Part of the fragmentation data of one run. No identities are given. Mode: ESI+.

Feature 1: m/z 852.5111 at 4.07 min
850.4945 | 21 / 852.5115 | 1000

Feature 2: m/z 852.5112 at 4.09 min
852.5118 | 1000 / 852.9020 | 21 / 853.0027 | 14

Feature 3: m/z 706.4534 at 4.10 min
706.4525 | 1000

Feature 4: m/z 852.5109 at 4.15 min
850.4973 | 7 / 852.5101 | 1000

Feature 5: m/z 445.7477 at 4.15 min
85.0274 | 76 / 129.0547 | 43 / 398.3418 | 1000 / 399.3466 | 207 / 445.7477 | 340

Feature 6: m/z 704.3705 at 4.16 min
86.0966 | 470 / 129.0999 | 1000 / 215.1369 | 404 / 243.1324 | 314 / 272.1199 | 328 / 294.1812 | 729 / 302.0974 | 314 / 508.2662 | 275

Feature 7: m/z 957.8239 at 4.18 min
129.0998 | 75 / 169.0963 | 139 / 201.1184 | 91 / 215.1026 | 292 / 217.0804 | 89 / 270.1418 | 75 / 286.1740 | 147 / 296.1611 | 490 / 298.1384 | 182 / 314.1703 | 855 / 315.1739 | 124 / 330.1660 | 150 / 381.1733 | 80 / 399.1899 | 95 / 411.2258 | 98 / 443.2129 | 942 / 444.2161 | 224 / 498.2580 | 104 / 540.2666 | 82 / 542.2811 | 525 / 543.2858 | 130 / 555.2764 | 72 / 612.3071 | 71 / 629.8272 | 255 / 630.3316 | 258 / 630.8334 | 99 / 638.3098 | 91 / 648.3571 | 86 / 670.3438 | 87 / 737.3836 | 72 / 739.3978 | 134 / 757.3754 | 135 / 840.4174 | 134 / 852.4776 | 154 / 954.5029 | 1000 / 955.5082 | 610

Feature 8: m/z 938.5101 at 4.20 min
189.0743 | 6 / 894.5200 | 44 / 895.5250 | 21 / 936.4965 | 6 / 938.5100 | 1000

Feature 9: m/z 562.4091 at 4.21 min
560.3946 | 1000 / 562.4095 | 801

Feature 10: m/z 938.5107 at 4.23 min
189.0749 | 7 / 380.3303 | 6 / 398.3410 | 6 / 894.5211 | 57 / 895.5241 | 31 / 896.5254 | 9 / 938.5103 | 1000

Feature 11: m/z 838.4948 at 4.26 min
145.0511 | 8 / 838.4945 | 1000

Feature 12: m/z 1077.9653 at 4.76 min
70.0667 | 55 / 86.0976 | 224 / 87.1003 | 49 / 116.0688 | 1000 / 117.0733 | 95 / 120.0811 | 174 / 136.0749 | 231 / 143.1179 | 59 / 147.0761 | 73 / 177.1011 | 61 / 187.1420 | 284 / 189.0885 | 54 / 197.1267 | 72 / 215.1387 | 54 / 229.1541 | 369 / 237.1240 | 104 / 1042.2166 | 54 / 1044.6926 | 55 / 1045.4437 | 49 / 1049.7003 | 82 / 1077.9692 | 237

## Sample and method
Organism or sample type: Solanum tuberosum
Acquired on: maXis
Preparation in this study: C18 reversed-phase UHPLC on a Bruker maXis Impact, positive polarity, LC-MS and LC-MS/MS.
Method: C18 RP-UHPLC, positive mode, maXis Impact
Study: Food potato 2018
Keywords: Food, potato
